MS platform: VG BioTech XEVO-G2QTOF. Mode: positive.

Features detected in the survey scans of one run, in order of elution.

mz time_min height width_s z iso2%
469.260 7.55 7.2e2 2 - -
496.270 7.55 7.7e2 1 - -
454.269 7.55 7.0e2 2 - -
316.285 7.56 1.8e3 3 - -
471.279 7.56 7.7e2 1 - -
485.258 7.56 6.0e2 1 - -
435.260 7.59 8.5e2 0 - -
469.257 7.59 1.0e3 3 - -
532.315 7.59 9.8e2 2 - -
491.306 7.59 5.7e2 1 - -
498.273 7.59 1.1e3 5 - -
479.262 7.60 5.9e2 4 - -
496.275 7.60 1.2e3 4 - -
169.086 7.60 6.9e2 8 - -
491.299 7.61 1.0e3 1 1 -
516.332 7.65 6.5e2 3 - -
489.301 7.66 6.1e2 2 - -
169.086 7.66 5.7e2 2 - -
488.302 7.66 1.5e3 3 - -
509.233 7.67 6.5e2 4 - -
436.258 7.67 6.2e2 3 - -
489.307 7.67 5.7e2 1 - -
158.003 7.68 6.6e2 3 - -
435.253 7.68 1.8e3 4 - -
488.299 7.69 1.1e3 2 - -
184.986 7.70 5.4e2 0 - -
469.257 7.70 1.4e3 3 - -
283.169 7.70 6.1e2 3 - -
451.245 7.71 1.1e3 3 - -
172.169 7.71 9.9e2 3 - -
435.259 7.71 6.2e2 2 - -
514.315 7.71 5.7e2 2 - -
465.321 7.77 6.1e2 2 - -
447.311 7.77 6.1e2 2 - -
267.173 7.78 5.4e2 4 - -
452.251 7.78 1.5e3 4 - -
433.238 7.78 1.5e3 4 1 24
451.253 7.85 7.1e2 1 - -
318.300 7.87 1.6e3 3 1 -
318.304 7.89 1.2e3 1 1 -
415.230 7.90 5.4e2 2 - -
433.239 7.91 1.3e3 3 - -
488.292 7.92 6.5e2 1 - -
516.327 7.92 1.0e3 1 - -
283.241 7.93 6.1e2 3 - -
959.573 7.95 8.9e2 1 1 -
944.564 7.95 7.3e2 1 - -
924.529 7.95 7.5e2 2 - -
734.861 7.95 6.9e2 1 2 -
981.509 7.95 1.3e3 2 - -
123.080 7.95 2.0e3 4 - -
275.608 7.95 1.4e3 3 - -
258.632 7.95 6.2e2 4 2 -
969.999 7.95 5.8e2 1 - -
734.366 7.96 1.3e3 3 1 -
959.563 7.96 1.2e3 2 - -
986.591 7.96 1.1e3 1 - -
297.121 7.96 9.4e2 2 - -
481.224 7.96 7.6e2 1 - -
455.263 7.96 6.8e2 1 - -
969.496 7.96 6.1e2 1 2 -
155.085 7.96 7.5e2 3 - -
276.606 7.96 6.8e2 2 - -
296.122 7.96 1.7e3 4 2 -
499.234 7.96 1.4e3 3 2 -
905.512 7.96 7.4e2 2 - -
923.533 7.96 1.1e3 3 1 34
735.371 7.96 1.0e3 2 2 -
944.538 7.96 8.7e2 2 - -
157.101 7.96 7.4e2 3 - -
436.257 7.96 6.6e2 3 - -
986.601 7.97 1.5e3 5 - -
923.520 7.97 8.6e2 1 - -
517.335 7.97 7.5e2 3 - -
969.501 7.97 6.8e2 1 - -
490.239 7.97 7.9e2 1 - -
276.108 7.97 5.6e2 2 - -
417.242 7.97 1.9e3 4 1 -
170.089 7.97 1.6e3 4 - -
490.233 7.97 6.9e2 1 - -
964.533 7.97 6.5e2 2 - -
276.607 7.97 6.9e2 1 - -
510.234 7.97 1.2e3 4 - -
734.869 7.97 1.0e3 3 - -
987.599 7.97 8.9e2 2 - -
981.498 7.98 1.4e3 1 1 -
970.502 7.98 5.6e2 3 - -
297.119 7.98 9.1e2 2 1 -
469.260 7.98 8.5e2 1 1 -
905.522 7.98 7.4e2 1 - -
489.300 7.98 1.1e3 2 - -
455.280 7.99 5.9e2 2 - -
963.515 7.99 1.1e3 1 1 -
981.484 7.99 7.3e2 2 - -
944.553 7.99 5.5e2 1 - -
510.232 8.00 6.8e2 2 - -
979.505 8.01 9.0e2 1 - -
437.268 8.01 6.6e2 3 - -
437.261 8.02 5.5e2 1 - -
453.256 8.08 6.6e2 2 - -
169.086 8.09 6.2e2 1 - -
183.080 8.10 1.8e3 3 - -
453.263 8.10 8.4e2 4 1 -
169.084 8.11 5.9e2 1 - -
267.169 8.12 7.1e2 1 - -
468.245 8.12 6.4e2 2 - -
267.177 8.13 9.6e2 2 - -
431.223 8.13 1.3e3 2 1 -
501.339 8.14 5.7e2 1 - -
283.165 8.14 6.2e2 1 - -
468.254 8.14 5.4e2 1 - -
927.576 8.14 5.5e2 1 - -
473.308 8.14 6.2e2 3 - -
467.243 8.15 1.9e3 3 - -
500.337 8.15 1.3e3 4 - -
438.272 8.15 1.2e3 3 - -
498.328 8.15 8.7e2 1 - -
926.587 8.15 9.1e2 1 - -
269.190 8.15 1.6e3 4 - -
420.257 8.15 5.6e2 2 - -
467.238 8.16 1.0e3 1 - -
438.277 8.16 9.0e2 2 1 -
924.554 8.16 8.8e2 1 1 -
401.248 8.16 8.7e2 3 - -
926.570 8.16 6.2e2 1 - -
288.124 8.16 5.4e2 3 - -
924.568 8.16 9.2e2 3 - -
493.229 8.16 7.4e2 1 - -
431.216 8.16 5.8e2 1 - -
451.245 8.17 1.3e3 1 1 -
493.239 8.17 6.2e2 1 - -
925.577 8.17 6.1e2 3 - -
284.173 8.17 9.2e2 3 - -
940.564 8.17 7.5e2 1 - -
169.086 8.18 1.2e3 4 - -
507.215 8.18 1.2e3 4 - -
471.288 8.18 7.8e2 1 - -
924.581 8.18 6.6e2 1 - -
267.175 8.18 1.5e3 2 1 -
407.223 8.18 8.5e2 2 - -
938.542 8.18 8.6e2 3 1 -
391.265 8.18 1.0e3 2 - -
469.281 8.18 6.8e2 1 - -
470.292 8.19 2.0e3 3 - -
498.323 8.19 1.3e3 6 - -
451.249 8.19 1.3e3 3 - -
491.222 8.19 1.7e3 4 1 -
487.290 8.19 1.5e3 3 1 -
514.318 8.19 1.9e3 2 - -
417.244 8.19 1.1e3 3 - -
285.184 8.19 9.3e2 4 - -
940.547 8.19 6.2e2 3 - -
938.562 8.19 5.5e2 1 - -
433.237 8.19 6.6e2 2 1 -
939.550 8.19 5.9e2 1 - -
922.542 8.19 6.2e2 2 - -
307.226 8.20 1.0e3 1 - -
407.223 8.20 8.0e2 2 1 -
469.270 8.20 1.6e3 1 - -
515.321 8.20 6.0e2 4 1 -
525.248 8.20 8.5e2 2 - -
307.224 8.20 8.5e2 1 1 -
391.269 8.20 6.7e2 1 - -
215.180 8.21 1.1e3 3 - -
469.251 8.21 5.7e2 2 - -
233.190 8.21 1.9e3 3 1 -
449.236 8.21 6.9e2 2 - -
469.284 8.21 8.7e2 1 - -
514.318 8.21 1.9e3 2 - -
470.286 8.22 1.7e3 2 1 -
469.264 8.22 7.4e2 1 - -
391.262 8.22 6.1e2 1 - -
307.234 8.22 6.3e2 1 - -
525.244 8.22 9.5e2 1 - -
507.220 8.22 8.6e2 1 - -
487.283 8.22 6.2e2 2 - -
326.240 8.23 5.8e2 2 - -
469.263 8.23 5.7e2 1 - -
514.312 8.24 9.9e2 1 - -
469.284 8.24 5.9e2 1 - -
267.171 8.25 7.0e2 1 - -
269.192 8.25 5.7e2 1 - -
514.321 8.25 7.1e2 1 - -
498.321 8.27 1.3e3 4 1 -
417.241 8.29 9.8e2 3 - -
417.246 8.30 6.7e2 2 - -
435.256 8.31 7.7e2 2 - -
354.266 8.36 6.9e2 1 - -
497.308 8.36 6.2e2 1 - -
694.410 8.37 5.8e2 1 - -
715.325 8.37 8.2e2 1 1 -
437.268 8.37 6.0e2 3 - -
368.149 8.38 8.6e2 4 - -
694.403 8.38 8.3e2 3 - -
335.258 8.38 1.7e3 3 - -
497.310 8.38 1.3e3 2 - -
498.322 8.38 6.4e2 2 1 35
367.150 8.39 1.7e3 4 - -
715.333 8.39 1.1e3 3 1 -
367.653 8.39 6.4e2 2 - -
